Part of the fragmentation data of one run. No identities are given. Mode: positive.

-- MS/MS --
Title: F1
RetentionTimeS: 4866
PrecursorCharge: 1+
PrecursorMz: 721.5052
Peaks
* 467.5508 = 22
* 519.3988 = 26
* 580.5256 = 30
* 636.1515 = 47
* 661.5283 = 76
* 662.8333 = 25
* 663.5002 = 60
* 689.7081 = 28
* 703.3770 = 100
* 704.3007 = 34

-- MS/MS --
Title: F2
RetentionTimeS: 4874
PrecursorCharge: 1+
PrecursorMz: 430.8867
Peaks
* 208.9485 = 9
* 210.8868 = 7
* 311.3293 = 7
* 318.8782 = 51
* 320.9104 = 100
* 342.0267 = 3
* 343.0956 = 2
* 370.3164 = 2
* 413.2232 = 5

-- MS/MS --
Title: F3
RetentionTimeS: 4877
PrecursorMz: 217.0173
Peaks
* 133.0929 = 8
* 143.1673 = 8
* 155.0439 = 54
* 157.0937 = 77
* 158.2056 = 15
* 175.0750 = 38
* 180.8656 = 16
* 189.1859 = 18
* 199.1458 = 100
* 200.1172 = 15

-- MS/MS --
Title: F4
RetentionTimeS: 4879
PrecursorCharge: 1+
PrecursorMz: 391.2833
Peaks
* 71.0579 = 9
* 113.0684 = 30
* 148.9681 = 90
* 167.0075 = 17
* 261.0368 = 24
* 279.1253 = 100
* 373.2363 = 4

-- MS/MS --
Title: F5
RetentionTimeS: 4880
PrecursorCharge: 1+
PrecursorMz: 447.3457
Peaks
* 99.1348 = 8
* 141.1497 = 64
* 149.0207 = 4
* 233.0090 = 3
* 289.0909 = 100
* 307.1845 = 18
* 361.9364 = 2
* 389.2901 = 5
* 403.3144 = 2
* 429.4298 = 5

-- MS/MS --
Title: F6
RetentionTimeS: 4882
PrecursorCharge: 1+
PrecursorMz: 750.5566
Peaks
* 364.2849 = 55
* 365.3373 = 48
* 386.3283 = 35
* 387.3316 = 44
* 390.2549 = 86
* 609.6492 = 100
* 665.3499 = 35
* 707.6064 = 54
* 731.9570 = 40
* 732.7373 = 60

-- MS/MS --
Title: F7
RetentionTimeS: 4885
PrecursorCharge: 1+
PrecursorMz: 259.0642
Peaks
* 169.1508 = 16
* 185.1830 = 13
* 199.1038 = 50
* 212.9641 = 57
* 215.1071 = 35
* 217.0895 = 22
* 220.2796 = 11
* 230.2389 = 29
* 240.2912 = 21
* 241.2219 = 100

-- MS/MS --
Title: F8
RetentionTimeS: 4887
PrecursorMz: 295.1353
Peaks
* 123.0922 = 14
* 193.2377 = 10
* 221.2631 = 7
* 235.1198 = 12
* 237.1220 = 25
* 249.2151 = 16
* 253.2175 = 15
* 259.2300 = 19
* 277.2320 = 100
* 278.2267 = 17

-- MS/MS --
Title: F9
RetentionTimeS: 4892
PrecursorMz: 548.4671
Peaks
* 264.2542 = 48
* 305.0694 = 17
* 341.3120 = 18
* 475.4951 = 31
* 488.3819 = 23
* 489.3688 = 14
* 490.3290 = 14
* 530.5278 = 100
* 531.4349 = 49
* 540.0616 = 30

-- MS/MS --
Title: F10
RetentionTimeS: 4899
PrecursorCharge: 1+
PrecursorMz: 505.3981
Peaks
* 375.2475 = 12
* 403.1306 = 13
* 411.2850 = 14
* 431.3607 = 12
* 445.3997 = 45
* 447.2428 = 17
* 459.4929 = 11
* 461.3159 = 13
* 487.4313 = 100
* 488.4868 = 32

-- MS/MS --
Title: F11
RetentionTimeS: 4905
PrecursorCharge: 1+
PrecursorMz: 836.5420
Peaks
* 184.1712 = 7
* 508.4150 = 16
* 530.4429 = 7
* 552.3448 = 32
* 651.6579 = 100
* 695.3971 = 8
* 749.7153 = 11
* 777.8000 = 16
* 793.6541 = 7
* 818.5933 = 8

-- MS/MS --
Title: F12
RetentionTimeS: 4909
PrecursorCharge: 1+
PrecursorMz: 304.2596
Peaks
* 193.0830 = 14
* 219.0884 = 14
* 244.2155 = 16
* 245.1225 = 15
* 261.0764 = 10
* 262.1212 = 56
* 269.3107 = 16
* 286.2565 = 46
* 287.1743 = 100
* 302.2644 = 10

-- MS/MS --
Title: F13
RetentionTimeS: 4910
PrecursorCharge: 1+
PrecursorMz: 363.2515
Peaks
* 148.9418 = 22
* 195.0989 = 10
* 247.0183 = 100
* 265.0563 = 27
* 277.7766 = 16
* 303.1508 = 33
* 317.2267 = 11
* 327.1474 = 12
* 345.2713 = 77
* 346.0819 = 14

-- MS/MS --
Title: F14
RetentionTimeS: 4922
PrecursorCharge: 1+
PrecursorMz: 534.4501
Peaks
* 446.3696 = 32
* 448.9789 = 22
* 450.1084 = 29
* 474.3987 = 100
* 475.5396 = 40
* 476.4752 = 50
* 489.3882 = 20
* 498.3171 = 25
* 516.4270 = 95
* 517.3695 = 86

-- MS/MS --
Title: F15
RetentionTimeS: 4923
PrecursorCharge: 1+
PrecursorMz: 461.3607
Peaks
* 141.1501 = 31
* 155.1985 = 27
* 255.2166 = 30
* 289.1458 = 45
* 303.1806 = 32
* 329.2185 = 27
* 387.2788 = 41
* 401.3788 = 46
* 443.3549 = 100
* 444.3702 = 50

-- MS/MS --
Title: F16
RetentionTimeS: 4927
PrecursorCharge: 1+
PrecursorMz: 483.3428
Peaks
* 343.1700 = 2
* 351.2195 = 3
* 353.2899 = 2
* 395.2321 = 2
* 401.1254 = 2
* 423.2688 = 6
* 456.3295 = 2
* 465.2511 = 11
* 466.3505 = 5
* 483.3394 = 100

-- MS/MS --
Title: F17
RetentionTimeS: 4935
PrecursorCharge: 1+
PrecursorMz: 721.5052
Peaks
* 184.0480 = 25
* 421.2854 = 25
* 606.7933 = 29
* 607.9007 = 20
* 636.4835 = 29
* 639.2954 = 20
* 647.5227 = 47
* 660.6420 = 22
* 661.5215 = 63
* 703.4172 = 100

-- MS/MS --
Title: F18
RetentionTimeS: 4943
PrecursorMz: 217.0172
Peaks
* 119.0663 = 14
* 143.0907 = 7
* 147.0829 = 10
* 155.0594 = 14
* 157.0502 = 36
* 158.1817 = 10
* 173.0844 = 46
* 175.0963 = 11
* 189.1857 = 17
* 199.2549 = 100

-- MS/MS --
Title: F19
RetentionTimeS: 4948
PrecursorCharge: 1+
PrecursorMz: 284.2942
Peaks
* 121.0682 = 4
* 165.0141 = 5
* 186.1665 = 4
* 193.1272 = 8
* 199.2019 = 4
* 224.0750 = 5
* 248.2519 = 76
* 249.2464 = 18
* 266.2217 = 100
* 267.2730 = 48

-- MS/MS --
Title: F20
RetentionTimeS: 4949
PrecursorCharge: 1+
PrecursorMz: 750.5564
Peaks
* 364.1526 = 79
* 366.2278 = 47
* 387.1606 = 30
* 390.2587 = 100
* 609.6735 = 96
* 665.4021 = 52
* 690.4454 = 44
* 705.7240 = 27
* 707.5634 = 49
* 732.7079 = 82

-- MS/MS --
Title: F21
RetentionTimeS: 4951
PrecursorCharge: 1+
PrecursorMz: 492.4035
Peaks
* 270.2224 = 8
* 404.3654 = 3
* 407.2862 = 8
* 418.2354 = 4
* 431.2249 = 4
* 432.3441 = 6
* 434.3187 = 8
* 447.3984 = 100
* 474.4572 = 22
* 475.2995 = 5

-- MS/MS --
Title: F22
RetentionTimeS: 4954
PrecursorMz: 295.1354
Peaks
* 179.1806 = 8
* 207.0970 = 10
* 209.1195 = 9
* 235.1261 = 18
* 237.1335 = 13
* 253.1969 = 9
* 259.2450 = 10
* 267.1733 = 8
* 277.1686 = 100
* 278.2065 = 12

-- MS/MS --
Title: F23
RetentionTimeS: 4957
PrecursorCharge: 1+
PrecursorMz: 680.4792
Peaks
* 446.2565 = 17
* 461.4698 = 16
* 592.5529 = 17
* 595.2308 = 43
* 608.6118 = 23
* 620.3320 = 35
* 622.6099 = 22
* 624.4364 = 26
* 662.5201 = 100
* 663.4640 = 41

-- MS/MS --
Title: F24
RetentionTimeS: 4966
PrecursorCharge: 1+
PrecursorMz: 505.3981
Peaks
* 341.2976 = 10
* 417.2970 = 12
* 431.3958 = 11
* 445.2674 = 34
* 446.4470 = 14
* 447.3308 = 17
* 469.5121 = 10
* 478.3749 = 11
* 487.4675 = 100
* 488.7042 = 33

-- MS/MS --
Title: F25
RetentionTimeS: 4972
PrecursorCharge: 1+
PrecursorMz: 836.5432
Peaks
* 487.3541 = 2
* 509.2994 = 1
* 552.3849 = 2
* 553.3755 = 1
* 651.6707 = 16
* 691.7854 = 1
* 749.6810 = 2
* 778.6780 = 2
* 793.5829 = 2
* 836.5431 = 100

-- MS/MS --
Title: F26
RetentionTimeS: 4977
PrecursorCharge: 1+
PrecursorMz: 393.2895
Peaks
* 155.0951 = 8
* 263.2944 = 21
* 280.2713 = 9
* 293.3510 = 12
* 308.1956 = 14
* 321.2383 = 9
* 333.1834 = 35
* 335.3083 = 17
* 351.2547 = 11
* 375.2648 = 100

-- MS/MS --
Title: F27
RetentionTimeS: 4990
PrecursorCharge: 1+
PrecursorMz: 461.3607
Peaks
* 141.1411 = 26
* 155.0735 = 24
* 255.1686 = 26
* 289.1802 = 48
* 303.1882 = 53
* 307.1948 = 31
* 387.3392 = 43
* 403.2439 = 67
* 443.2585 = 100
* 444.2451 = 32

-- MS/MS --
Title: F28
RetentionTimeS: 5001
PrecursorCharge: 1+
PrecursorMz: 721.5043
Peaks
* 449.3592 = 21
* 491.4252 = 22
* 527.4365 = 24
* 639.3646 = 27
* 661.4769 = 100
* 663.5114 = 33
* 691.5800 = 39
* 703.0411 = 32
* 703.6864 = 84
* 704.6940 = 39

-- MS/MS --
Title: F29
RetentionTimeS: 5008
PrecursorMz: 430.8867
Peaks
* 208.8993 = 9
* 210.9771 = 2
* 311.3534 = 6
* 318.9175 = 50
* 320.8744 = 100
* 412.2650 = 4
* 413.1933 = 5

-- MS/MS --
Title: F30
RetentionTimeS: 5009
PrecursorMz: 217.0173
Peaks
* 155.1080 = 21
* 158.0413 = 30
* 171.0623 = 26
* 173.0956 = 100
* 175.0557 = 68
* 184.1281 = 15
* 188.0962 = 15
* 189.2075 = 26
* 199.0713 = 49
* 217.0174 = 19

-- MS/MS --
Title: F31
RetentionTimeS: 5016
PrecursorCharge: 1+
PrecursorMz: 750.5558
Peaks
* 364.3828 = 26
* 365.3317 = 25
* 366.3134 = 17
* 390.2454 = 61
* 609.6276 = 100
* 652.6200 = 23
* 665.1545 = 34
* 690.1427 = 33
* 707.6675 = 52
* 732.7888 = 62

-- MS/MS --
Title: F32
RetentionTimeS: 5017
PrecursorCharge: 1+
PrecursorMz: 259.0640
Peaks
* 156.9699 = 42
* 174.0871 = 22
* 175.1041 = 25
* 203.1103 = 29
* 213.1628 = 20
* 215.1432 = 32
* 215.9363 = 32
* 230.2440 = 19
* 240.2120 = 65
* 241.2124 = 100

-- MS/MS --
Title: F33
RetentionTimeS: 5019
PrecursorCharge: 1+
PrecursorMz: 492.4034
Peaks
* 270.3024 = 9
* 404.4831 = 5
* 407.1999 = 9
* 410.2806 = 4
* 432.2996 = 12
* 447.3672 = 100
* 457.4685 = 4
* 473.7094 = 5
* 474.5046 = 31
* 475.4295 = 14

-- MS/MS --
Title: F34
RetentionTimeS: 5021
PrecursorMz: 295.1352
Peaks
* 123.0842 = 9
* 193.1793 = 9
* 207.1464 = 10
* 221.2307 = 8
* 235.0656 = 28
* 237.1743 = 17
* 249.2152 = 8
* 259.2042 = 9
* 277.1571 = 100
* 278.1900 = 10

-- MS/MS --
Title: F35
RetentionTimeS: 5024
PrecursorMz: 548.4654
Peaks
* 264.1750 = 46
* 305.1934 = 16
* 463.1283 = 14
* 475.3381 = 49
* 488.2379 = 25
* 489.1957 = 12
* 490.2012 = 15
* 530.4999 = 100
* 531.3784 = 44
* 539.9230 = 46

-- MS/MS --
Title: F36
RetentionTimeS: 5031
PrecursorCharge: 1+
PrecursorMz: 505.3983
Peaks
* 309.1974 = 12
* 419.9182 = 17
* 420.9944 = 11
* 423.1831 = 14
* 431.2601 = 18
* 445.3517 = 32
* 447.3508 = 14
* 461.3723 = 15
* 487.4757 = 100
* 488.3929 = 17

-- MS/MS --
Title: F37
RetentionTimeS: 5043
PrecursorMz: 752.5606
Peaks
* 361.3640 = 25
* 364.2058 = 45
* 389.3569 = 23
* 392.3392 = 100
* 692.7493 = 20
* 693.8689 = 15
* 709.4896 = 36
* 734.0409 = 12
* 734.6995 = 23
* 735.5228 = 14

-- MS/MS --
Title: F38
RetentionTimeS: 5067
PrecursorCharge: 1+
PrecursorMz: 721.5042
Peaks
* 184.1075 = 24
* 533.4276 = 22
* 580.8099 = 47
* 623.6732 = 34
* 636.3530 = 49
* 660.6659 = 25
* 661.5420 = 100
* 663.2084 = 51
* 685.9133 = 35
* 703.6699 = 83

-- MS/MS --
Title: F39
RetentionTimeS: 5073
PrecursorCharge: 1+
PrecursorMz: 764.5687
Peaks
* 183.9605 = 3
* 623.5456 = 100
* 679.5110 = 4
* 704.4747 = 4
* 705.9816 = 3
* 706.9883 = 2
* 746.4384 = 3
* 747.6046 = 5

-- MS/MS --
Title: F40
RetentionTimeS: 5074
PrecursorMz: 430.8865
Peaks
* 209.0145 = 9
* 210.9477 = 5
* 311.3786 = 5
* 318.9370 = 45
* 321.0016 = 100
* 343.1181 = 3
* 413.3848 = 3

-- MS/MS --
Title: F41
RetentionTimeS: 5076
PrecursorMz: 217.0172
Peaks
* 155.0542 = 5
* 157.1634 = 100
* 158.8202 = 8
* 173.1331 = 14
* 174.1502 = 9
* 175.1798 = 5
* 175.9936 = 5
* 199.1114 = 41
* 200.1080 = 5
* 201.8273 = 8

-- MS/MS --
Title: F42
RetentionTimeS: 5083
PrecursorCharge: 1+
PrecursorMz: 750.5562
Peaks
* 364.3237 = 52
* 365.3006 = 51
* 366.3512 = 41
* 390.3403 = 89
* 609.7453 = 100
* 652.6959 = 45
* 690.6074 = 37
* 692.5715 = 56
* 707.6213 = 68
* 732.6858 = 60

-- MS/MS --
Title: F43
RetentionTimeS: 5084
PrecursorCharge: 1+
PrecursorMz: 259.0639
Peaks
* 157.0222 = 27
* 175.1562 = 14
* 199.0543 = 53
* 203.2516 = 22
* 213.1379 = 42
* 217.0613 = 35
* 223.1550 = 16
* 231.2190 = 14
* 241.1616 = 100
* 242.1267 = 47

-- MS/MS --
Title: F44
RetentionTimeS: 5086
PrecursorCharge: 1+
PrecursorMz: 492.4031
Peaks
* 270.2243 = 8
* 396.3185 = 4
* 403.7126 = 6
* 404.3585 = 5
* 407.0823 = 14
* 432.3157 = 12
* 447.4324 = 100
* 448.4545 = 5
* 474.3474 = 26
* 475.4043 = 13

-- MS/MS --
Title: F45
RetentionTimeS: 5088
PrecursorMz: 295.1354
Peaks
* 149.0358 = 10
* 177.1433 = 8
* 207.0938 = 13
* 219.1757 = 8
* 235.1859 = 20
* 237.1497 = 9
* 249.1898 = 10
* 259.2075 = 16
* 277.1485 = 100
* 278.0627 = 11

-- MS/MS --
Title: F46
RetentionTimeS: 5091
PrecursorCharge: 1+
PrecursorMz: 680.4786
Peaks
* 433.3040 = 29
* 486.5805 = 29
* 580.5368 = 32
* 595.3833 = 72
* 620.3953 = 65
* 624.4072 = 100
* 648.3358 = 36
* 661.8557 = 35
* 662.6669 = 87
* 663.4405 = 72

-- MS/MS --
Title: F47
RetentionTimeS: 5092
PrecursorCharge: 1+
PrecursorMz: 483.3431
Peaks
* 329.1855 = 40
* 343.1598 = 56
* 351.2295 = 48
* 395.2806 = 37
* 398.1667 = 35
* 401.1295 = 27
* 409.2836 = 48
* 423.2316 = 90
* 465.2720 = 100
* 466.3990 = 90

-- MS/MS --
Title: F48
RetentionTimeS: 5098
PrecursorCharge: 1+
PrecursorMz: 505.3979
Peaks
* 307.2140 = 12
* 411.1928 = 15
* 417.2641 = 22
* 420.3724 = 26
* 431.3798 = 16
* 445.2565 = 41
* 447.3375 = 15
* 487.4366 = 100
* 488.3964 = 11
* 496.8807 = 17

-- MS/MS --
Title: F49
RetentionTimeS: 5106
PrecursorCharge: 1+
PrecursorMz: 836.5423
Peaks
* 509.5385 = 6
* 552.3278 = 20
* 651.6304 = 100
* 672.4545 = 5
* 749.6362 = 15
* 751.8383 = 5
* 777.6763 = 12
* 792.5308 = 5
* 793.7173 = 7
* 818.7437 = 8

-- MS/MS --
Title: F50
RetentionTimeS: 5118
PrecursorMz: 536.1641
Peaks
* 149.0444 = 48
* 167.0551 = 12
* 223.0628 = 11
* 281.0504 = 71
* 299.0608 = 100
* 344.9753 = 17
* 359.0277 = 16
* 415.0351 = 50
* 417.8561 = 13
* 476.8698 = 20

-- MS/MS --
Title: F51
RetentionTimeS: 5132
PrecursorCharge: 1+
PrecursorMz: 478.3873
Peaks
* 377.2935 = 19
* 393.1380 = 19
* 418.2684 = 13
* 419.3869 = 12
* 420.4396 = 16
* 433.3753 = 26
* 442.3269 = 12
* 460.4033 = 100
* 461.4198 = 50
* 462.2785 = 15

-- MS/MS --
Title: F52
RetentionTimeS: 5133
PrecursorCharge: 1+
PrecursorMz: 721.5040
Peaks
* 371.1618 = 30
* 445.2464 = 34
* 533.3560 = 32
* 591.4020 = 29
* 623.6593 = 53
* 633.5278 = 43
* 636.2117 = 43
* 647.4644 = 49
* 661.4335 = 67
* 703.5367 = 100

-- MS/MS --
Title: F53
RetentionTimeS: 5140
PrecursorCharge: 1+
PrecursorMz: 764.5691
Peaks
* 184.0456 = 5
* 579.6575 = 2
* 623.5500 = 100
* 624.4313 = 3
* 679.2339 = 4
* 706.1243 = 3
* 707.0197 = 2
* 746.6238 = 7
* 747.6722 = 4

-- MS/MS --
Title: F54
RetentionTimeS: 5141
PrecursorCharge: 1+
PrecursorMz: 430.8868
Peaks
* 208.9818 = 12
* 210.9090 = 7
* 311.3853 = 9
* 318.9205 = 58
* 320.8641 = 100
* 343.0887 = 4
* 412.3047 = 3
* 413.2785 = 2

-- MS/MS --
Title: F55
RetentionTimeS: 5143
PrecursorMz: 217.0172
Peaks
* 59.0723 = 5
* 155.0471 = 34
* 157.0406 = 48
* 158.0497 = 9
* 159.1088 = 4
* 171.1320 = 17
* 173.0795 = 29
* 173.8456 = 5
* 175.0925 = 9
* 199.0781 = 100

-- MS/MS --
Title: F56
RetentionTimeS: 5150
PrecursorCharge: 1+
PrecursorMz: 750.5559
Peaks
* 364.3474 = 28
* 365.3366 = 35
* 390.3337 = 73
* 609.5363 = 100
* 652.6292 = 33
* 690.3492 = 42
* 692.3551 = 24
* 707.6075 = 35
* 732.7129 = 74
* 733.4907 = 34

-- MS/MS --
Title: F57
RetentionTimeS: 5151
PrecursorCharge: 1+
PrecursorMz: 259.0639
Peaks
* 175.0561 = 15
* 199.1550 = 23
* 213.0724 = 31
* 215.0646 = 34
* 216.2766 = 15
* 217.0334 = 21
* 224.2369 = 14
* 240.1681 = 35
* 241.2426 = 100
* 242.1902 = 13

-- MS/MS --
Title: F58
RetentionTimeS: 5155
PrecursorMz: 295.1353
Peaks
* 123.0989 = 7
* 191.2024 = 6
* 235.1083 = 8
* 237.1185 = 15
* 249.2314 = 19
* 253.1015 = 8
* 259.2338 = 7
* 267.1193 = 11
* 277.1661 = 100
* 278.1821 = 9

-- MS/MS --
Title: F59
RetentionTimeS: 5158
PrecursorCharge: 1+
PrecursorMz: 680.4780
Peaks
* 441.9250 = 11
* 506.6103 = 13
* 567.4064 = 13
* 595.3561 = 14
* 608.4643 = 13
* 620.3702 = 32
* 623.4758 = 14
* 624.4047 = 42
* 662.5038 = 100
* 663.5308 = 21

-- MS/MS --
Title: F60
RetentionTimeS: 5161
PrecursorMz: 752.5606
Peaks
* 361.2787 = 26
* 364.3145 = 48
* 389.3557 = 18
* 392.2854 = 100
* 667.1215 = 10
* 692.5886 = 14
* 694.0542 = 11
* 709.6387 = 14
* 734.4771 = 36
* 735.3907 = 14

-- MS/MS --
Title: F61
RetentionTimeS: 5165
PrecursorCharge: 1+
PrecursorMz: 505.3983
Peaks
* 417.4692 = 12
* 420.1470 = 10
* 420.9073 = 11
* 445.4384 = 27
* 447.3842 = 20
* 461.3828 = 12
* 469.4356 = 13
* 487.4428 = 75
* 488.3152 = 20
* 505.4031 = 100

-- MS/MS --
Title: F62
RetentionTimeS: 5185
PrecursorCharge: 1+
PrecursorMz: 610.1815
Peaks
* 149.0446 = 17
* 221.0841 = 19
* 239.0939 = 15
* 281.0507 = 11
* 283.2625 = 16
* 285.0089 = 30
* 299.0612 = 20
* 355.0691 = 100
* 400.9836 = 10
* 418.9944 = 8

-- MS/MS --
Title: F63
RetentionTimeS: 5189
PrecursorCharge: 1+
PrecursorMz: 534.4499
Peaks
* 427.8150 = 16
* 446.3677 = 14
* 449.1885 = 38
* 474.3333 = 43
* 475.1263 = 19
* 476.1531 = 14
* 490.1451 = 23
* 516.4745 = 100
* 517.4089 = 92
* 526.0588 = 21

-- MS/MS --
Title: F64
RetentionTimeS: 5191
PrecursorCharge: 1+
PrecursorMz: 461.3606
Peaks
* 255.2460 = 32
* 269.1718 = 25
* 289.0924 = 25
* 303.1740 = 42
* 313.2059 = 22
* 329.1543 = 23
* 373.2983 = 35
* 398.9351 = 19
* 401.1652 = 40
* 443.3725 = 100

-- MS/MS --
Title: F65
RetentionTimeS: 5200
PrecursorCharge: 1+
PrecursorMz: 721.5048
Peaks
* 548.1049 = 26
* 591.4489 = 22
* 623.5942 = 23
* 639.2661 = 23
* 647.5090 = 21
* 661.6337 = 100
* 665.3281 = 30
* 685.2634 = 25
* 702.7434 = 41
* 703.7125 = 75

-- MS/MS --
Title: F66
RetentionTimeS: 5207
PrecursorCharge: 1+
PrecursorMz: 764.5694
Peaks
* 184.0010 = 4
* 507.9042 = 2
* 579.5670 = 3
* 623.5070 = 100
* 679.3107 = 5
* 704.4746 = 4
* 706.0521 = 3
* 706.9990 = 7
* 746.8951 = 6
* 747.8164 = 5

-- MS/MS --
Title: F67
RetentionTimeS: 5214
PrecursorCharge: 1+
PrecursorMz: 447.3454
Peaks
* 141.0747 = 74
* 149.1034 = 5
* 289.1096 = 100
* 307.1153 = 28
* 387.4360 = 7
* 388.3488 = 3
* 389.3255 = 7
* 405.2360 = 4
* 429.4104 = 21
* 430.3890 = 7

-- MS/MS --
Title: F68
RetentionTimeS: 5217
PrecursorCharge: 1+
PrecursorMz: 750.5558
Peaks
* 365.2501 = 28
* 390.2674 = 69
* 609.6432 = 78
* 652.3633 = 30
* 665.4232 = 40
* 690.5656 = 64
* 691.6685 = 44
* 707.6158 = 70
* 731.7740 = 29
* 732.5935 = 100

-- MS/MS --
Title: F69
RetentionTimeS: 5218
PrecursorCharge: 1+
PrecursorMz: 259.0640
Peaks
* 90.0780 = 18
* 156.9592 = 13
* 175.0789 = 30
* 197.1402 = 19
* 199.1576 = 24
* 213.1607 = 29
* 217.0572 = 22
* 240.2897 = 38
* 241.0641 = 100
* 242.2029 = 26

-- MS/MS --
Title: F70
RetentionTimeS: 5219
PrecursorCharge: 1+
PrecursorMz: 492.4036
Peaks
* 270.2967 = 11
* 319.2864 = 5
* 407.2122 = 16
* 411.2259 = 6
* 418.3497 = 7
* 429.3318 = 8
* 432.4208 = 20
* 447.3510 = 100
* 474.3410 = 42
* 475.5599 = 7

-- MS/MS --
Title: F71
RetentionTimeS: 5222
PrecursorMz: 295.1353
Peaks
* 193.1761 = 10
* 207.0692 = 19
* 220.9823 = 7
* 235.2241 = 14
* 237.0845 = 22
* 249.2185 = 10
* 251.2485 = 7
* 259.1941 = 13
* 277.1876 = 100
* 278.2566 = 9

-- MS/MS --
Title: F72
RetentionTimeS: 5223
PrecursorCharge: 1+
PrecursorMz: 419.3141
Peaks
* 127.0349 = 72
* 275.1190 = 100
* 289.1974 = 13
* 293.1822 = 33
* 345.1917 = 12
* 359.2133 = 16
* 361.1817 = 21
* 401.2880 = 47
* 402.3655 = 12
* 419.3182 = 79

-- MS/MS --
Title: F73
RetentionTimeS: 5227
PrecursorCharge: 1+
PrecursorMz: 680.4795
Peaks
* 213.0720 = 16
* 487.2657 = 11
* 494.3902 = 14
* 595.1461 = 40
* 598.0210 = 23
* 620.4156 = 32
* 624.3984 = 30
* 636.1459 = 14
* 662.3425 = 100
* 663.5793 = 32

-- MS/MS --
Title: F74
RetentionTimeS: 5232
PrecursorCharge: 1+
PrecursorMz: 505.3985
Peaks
* 333.2463 = 13
* 420.0406 = 13
* 420.9626 = 10
* 423.3136 = 12
* 445.3230 = 27
* 447.2773 = 19
* 461.3082 = 12
* 469.4830 = 21
* 487.3986 = 100
* 488.3422 = 18

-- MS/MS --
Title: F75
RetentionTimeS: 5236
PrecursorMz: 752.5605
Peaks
* 361.3029 = 22
* 364.3026 = 65
* 389.4000 = 23
* 392.3155 = 100
* 666.9286 = 20
* 692.4940 = 27
* 693.7618 = 14
* 709.5786 = 13
* 734.5521 = 33
* 735.4497 = 13

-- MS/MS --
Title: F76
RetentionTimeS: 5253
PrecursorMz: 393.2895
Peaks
* 236.2480 = 12
* 261.2171 = 25
* 279.1063 = 34
* 281.3274 = 25
* 293.1340 = 13
* 305.1474 = 15
* 310.9617 = 40
* 333.0883 = 43
* 350.8477 = 12
* 375.3109 = 100

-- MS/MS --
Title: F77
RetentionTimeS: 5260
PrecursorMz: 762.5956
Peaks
* 184.0414 = 100
* 185.1248 = 6
* 507.2492 = 6
* 577.6591 = 23
* 621.6140 = 9
* 663.6194 = 17
* 677.7109 = 7
* 702.6050 = 8
* 744.5598 = 17
* 745.6610 = 24

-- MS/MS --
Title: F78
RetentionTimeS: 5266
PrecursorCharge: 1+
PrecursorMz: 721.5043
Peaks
* 589.4250 = 40
* 595.3354 = 49
* 603.4757 = 48
* 623.4718 = 90
* 633.4211 = 66
* 636.2667 = 45
* 661.3567 = 50
* 663.3975 = 100
* 676.0254 = 46
* 703.4821 = 70

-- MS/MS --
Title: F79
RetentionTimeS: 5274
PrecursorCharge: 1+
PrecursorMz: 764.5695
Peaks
* 184.0386 = 3
* 579.7036 = 3
* 623.5432 = 100
* 664.7976 = 2
* 679.7135 = 3
* 704.0021 = 2
* 706.0507 = 5
* 706.9607 = 5
* 746.6307 = 8
* 747.5409 = 4

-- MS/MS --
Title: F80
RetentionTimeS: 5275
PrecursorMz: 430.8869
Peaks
* 209.0252 = 8
* 210.9773 = 8
* 318.9395 = 53
* 320.9168 = 100
* 343.1180 = 2
* 412.4892 = 4
* 413.2226 = 3

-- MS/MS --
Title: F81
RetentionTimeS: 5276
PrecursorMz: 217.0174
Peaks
* 145.1149 = 9
* 155.1065 = 47
* 157.0678 = 100
* 158.0334 = 9
* 161.1437 = 23
* 173.0490 = 39
* 175.0606 = 22
* 182.1845 = 19
* 199.0779 = 82
* 200.2237 = 12

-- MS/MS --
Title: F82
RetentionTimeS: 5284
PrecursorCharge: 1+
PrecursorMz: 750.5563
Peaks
* 364.2536 = 41
* 365.3215 = 39
* 390.3240 = 83
* 609.6736 = 100
* 652.6122 = 48
* 668.3400 = 42
* 690.5404 = 75
* 707.5887 = 70
* 732.6840 = 82
* 733.4503 = 55

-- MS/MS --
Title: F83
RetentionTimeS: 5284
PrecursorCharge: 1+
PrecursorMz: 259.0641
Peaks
* 106.9044 = 1
* 108.9038 = 1
* 114.9133 = 7
* 116.9672 = 2
* 156.9600 = 7
* 175.1114 = 2
* 217.0175 = 13
* 217.1209 = 1
* 230.2478 = 2
* 259.0644 = 100

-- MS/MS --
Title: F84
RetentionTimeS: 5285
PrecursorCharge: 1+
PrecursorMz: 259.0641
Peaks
* 131.0480 = 26
* 154.0871 = 14
* 185.1626 = 17
* 199.0904 = 26
* 201.1681 = 16
* 213.2244 = 20
* 217.0319 = 28
* 227.1481 = 21
* 230.2646 = 14
* 241.2090 = 100

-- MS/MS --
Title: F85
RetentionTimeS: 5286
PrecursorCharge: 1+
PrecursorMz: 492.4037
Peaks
* 270.1900 = 28
* 393.1352 = 10
* 404.2276 = 12
* 407.1520 = 14
* 408.0582 = 9
* 418.3375 = 9
* 432.3630 = 25
* 447.4182 = 100
* 474.4192 = 53
* 475.3595 = 11

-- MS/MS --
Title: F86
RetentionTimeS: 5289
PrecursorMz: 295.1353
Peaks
* 123.0565 = 9
* 207.0601 = 13
* 221.2148 = 8
* 235.1716 = 19
* 237.0155 = 14
* 249.2169 = 11
* 250.2422 = 7
* 259.2322 = 12
* 267.2181 = 9
* 277.1586 = 100

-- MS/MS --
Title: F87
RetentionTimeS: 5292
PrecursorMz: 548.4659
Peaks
* 264.2449 = 31
* 305.1308 = 14
* 306.1903 = 13
* 474.4903 = 14
* 475.4899 = 35
* 488.1866 = 18
* 489.2238 = 14
* 530.5872 = 100
* 531.4794 = 48
* 539.8206 = 23

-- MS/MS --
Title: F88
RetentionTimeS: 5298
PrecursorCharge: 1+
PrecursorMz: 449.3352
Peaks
* 141.1279 = 22
* 291.0943 = 27
* 361.3426 = 23
* 367.1352 = 25
* 375.3476 = 27
* 389.2659 = 44
* 390.2212 = 16
* 391.2257 = 37
* 431.3915 = 100
* 432.3699 = 34

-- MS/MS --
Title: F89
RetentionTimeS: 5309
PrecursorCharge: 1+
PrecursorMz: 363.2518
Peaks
* 99.0321 = 34
* 149.1205 = 23
* 195.1497 = 16
* 247.0472 = 100
* 265.1299 = 12
* 275.2467 = 13
* 303.2219 = 30
* 305.1960 = 13
* 345.3205 = 52
* 346.2142 = 18

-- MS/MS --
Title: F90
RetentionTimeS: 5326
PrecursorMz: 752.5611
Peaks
* 361.1846 = 31
* 364.2452 = 37
* 392.3040 = 100
* 611.5704 = 14
* 667.4413 = 22
* 692.6871 = 36
* 709.5092 = 26
* 734.0292 = 22
* 734.7959 = 35
* 735.5951 = 12

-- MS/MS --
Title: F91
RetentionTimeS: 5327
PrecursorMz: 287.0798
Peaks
* 105.0541 = 7
* 171.1177 = 8
* 177.0399 = 100
* 205.1282 = 7
* 213.1499 = 5
* 227.1252 = 13
* 241.2102 = 13
* 259.1725 = 4
* 269.2515 = 27
* 270.1703 = 15

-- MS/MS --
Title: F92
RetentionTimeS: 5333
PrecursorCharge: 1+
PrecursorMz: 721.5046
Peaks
* 437.2339 = 28
* 533.5591 = 42
* 591.4820 = 29
* 636.0137 = 67
* 661.4280 = 100
* 663.3958 = 36
* 685.6195 = 32
* 702.8284 = 37
* 703.6626 = 100
* 704.5634 = 33

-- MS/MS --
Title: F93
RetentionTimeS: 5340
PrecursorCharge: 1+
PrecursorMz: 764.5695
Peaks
* 184.0929 = 2
* 579.6385 = 4
* 623.5082 = 100
* 679.5632 = 6
* 704.6418 = 3
* 705.8514 = 4
* 706.9016 = 7
* 721.5890 = 2
* 746.4332 = 5
* 747.6080 = 3

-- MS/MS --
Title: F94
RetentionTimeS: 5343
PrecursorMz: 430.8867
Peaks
* 208.9583 = 11
* 211.0180 = 6
* 311.3775 = 7
* 318.9549 = 54
* 320.9466 = 100
* 343.0728 = 3
* 413.3285 = 5

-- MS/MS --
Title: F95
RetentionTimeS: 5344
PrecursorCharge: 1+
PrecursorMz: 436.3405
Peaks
* 251.0670 = 16
* 272.0976 = 19
* 323.0110 = 89
* 323.9410 = 36
* 324.9391 = 84
* 376.1991 = 33
* 391.3859 = 83
* 400.3595 = 17
* 418.3148 = 100
* 419.3003 = 83

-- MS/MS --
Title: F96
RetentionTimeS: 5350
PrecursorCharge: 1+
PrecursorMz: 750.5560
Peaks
* 364.3653 = 41
* 365.3226 = 37
* 390.4340 = 42
* 609.6431 = 79
* 652.7708 = 30
* 665.3782 = 58
* 690.4895 = 34
* 707.5110 = 50
* 731.8918 = 28
* 732.6641 = 100

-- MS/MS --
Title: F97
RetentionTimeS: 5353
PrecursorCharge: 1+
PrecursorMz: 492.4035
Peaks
* 270.3047 = 20
* 292.1295 = 3
* 403.9481 = 4
* 407.1901 = 6
* 410.4572 = 5
* 432.2200 = 14
* 434.1346 = 17
* 447.3380 = 100
* 474.3801 = 35
* 475.4567 = 17

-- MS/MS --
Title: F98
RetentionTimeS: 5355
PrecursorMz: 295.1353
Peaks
* 123.0947 = 10
* 181.1028 = 7
* 207.0587 = 12
* 233.2704 = 10
* 235.0702 = 20
* 237.0855 = 26
* 259.2567 = 11
* 267.2606 = 8
* 277.1463 = 100
* 278.2217 = 15

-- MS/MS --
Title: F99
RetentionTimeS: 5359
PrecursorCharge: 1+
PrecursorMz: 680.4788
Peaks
* 594.5905 = 18
* 595.5119 = 40
* 598.2557 = 25
* 606.3837 = 18
* 619.9951 = 22
* 620.6400 = 23
* 621.7467 = 25
* 624.4305 = 17
* 662.5692 = 100
* 663.4949 = 37

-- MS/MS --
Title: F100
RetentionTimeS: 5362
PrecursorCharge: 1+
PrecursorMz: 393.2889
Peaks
* 291.0456 = 18
* 293.2550 = 16
* 294.3523 = 15
* 311.1935 = 31
* 333.1624 = 61
* 335.0725 = 18
* 347.2106 = 14
* 365.4081 = 14
* 375.3741 = 100
* 376.1638 = 17

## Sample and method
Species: Mus musculus
Instrument: LTQ Orbitrap Velos
Preparation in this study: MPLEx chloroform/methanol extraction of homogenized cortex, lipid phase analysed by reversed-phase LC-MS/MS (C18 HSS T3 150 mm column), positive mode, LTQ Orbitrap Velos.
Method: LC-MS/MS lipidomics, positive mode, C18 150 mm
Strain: C57BL/6J
Treatment: wild-type West Nile virus
Material: brain cortex
Extract: MPLEx chloroform/methanol, lipid phase
Time: 2 days
Study: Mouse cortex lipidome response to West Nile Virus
